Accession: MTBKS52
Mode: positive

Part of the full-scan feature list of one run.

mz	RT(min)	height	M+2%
654.606	17.54	6.8e1	-
601.523	17.54	6.5e1	-
712.650	17.54	4.8e1	-
685.617	17.54	4.1e1	-
639.639	17.54	3.7e1	-
742.472	17.54	3.6e1	-
401.923	17.54	2.8e1	-
740.680	17.54	2.8e1	-
443.327	17.54	2.8e1	-
504.436	17.54	2.6e1	-
103.956	17.54	2.3e1	-
186.144	17.54	2.3e1	-
143.063	17.54	2.2e1	-
548.503	17.55	8.0e1	-
614.548	17.55	7.4e1	-
586.527	17.55	5.2e1	-
675.642	17.55	4.9e1	-
542.546	17.55	4.7e1	-
708.493	17.55	3.7e1	-
406.311	17.55	3.1e1	-
516.447	17.55	2.0e1	-
534.490	17.56	6.7e1	-
686.641	17.56	6.3e1	-
657.585	17.56	5.6e1	-
613.537	17.56	5.2e1	-
496.471	17.56	5.2e1	-
626.550	17.56	5.1e1	-
556.562	17.56	4.6e1	-
673.623	17.56	4.5e1	-
413.264	17.56	4.4e1	-
573.499	17.56	3.9e1	-
542.437	17.56	1.5e1	-
603.542	17.56	7.6e1	-
706.681	17.56	6.3e1	-
338.336	17.56	4.8e1	-
482.462	17.56	2.7e1	-
768.716	17.56	2.2e1	-
450.401	17.56	1.8e1	-
645.588	17.57	7.6e1	-
699.630	17.57	4.5e1	-
732.692	17.57	4.3e1	-
701.656	17.57	3.2e1	-
743.477	17.57	2.0e1	-
692.672	17.58	6.5e1	-
567.545	17.58	6.5e1	-
539.527	17.58	4.9e1	-
655.576	17.58	4.8e1	-
671.587	17.58	4.1e1	-
525.508	17.58	3.9e1	-
497.472	17.58	2.2e1	-
673.610	17.59	5.4e1	-
512.502	17.59	4.9e1	-
698.642	17.59	4.4e1	-
561.503	17.59	4.4e1	-
480.447	17.59	2.5e1	-
385.280	17.59	2.2e1	-
102.124	17.60	5.9e1	-
100.108	17.60	5.6e1	-
447.902	17.60	4.2e1	-
326.872	17.60	2.6e1	-
519.446	17.60	2.4e1	-
870.759	17.61	4.7e1	-
802.775	17.61	4.7e1	-
558.500	17.61	3.4e1	-
543.449	17.61	3.0e1	-
625.515	17.61	2.3e1	-
379.907	17.61	1.5e1	-
265.955	17.62	7.7e1	-
357.260	17.62	1.6e1	-
686.418	17.63	2.9e1	-
1382.715	17.63	2.2e1	-
1278.664	17.63	2.1e1	-
652.649	17.64	7.6e1	-
690.675	17.64	6.8e1	-
686.627	17.64	5.6e1	-
1382.683	17.64	3.1e1	-
493.426	17.64	1.8e1	-
1110.770	17.65	5.7e1	-
671.608	17.65	4.9e1	-
469.917	17.65	4.9e1	-
683.614	17.65	4.6e1	-
506.447	17.65	3.9e1	-
945.819	17.65	3.7e1	-
1013.797	17.65	2.9e1	-
583.872	17.65	2.7e1	-
1023.750	17.65	1.6e1	-
588.534	17.66	8.2e1	-
704.671	17.66	6.3e1	-
539.520	17.66	5.1e1	-
1314.710	17.66	3.3e1	-
242.921	17.66	2.9e1	-
651.847	17.66	2.6e1	-
1081.792	17.66	2.5e1	-
517.435	17.66	2.2e1	-
1091.700	17.66	1.3e1	-
581.556	17.67	6.7e1	-
877.822	17.67	4.2e1	-
570.569	17.67	3.9e1	-
1074.726	17.67	3.3e1	-
855.829	17.67	2.9e1	-
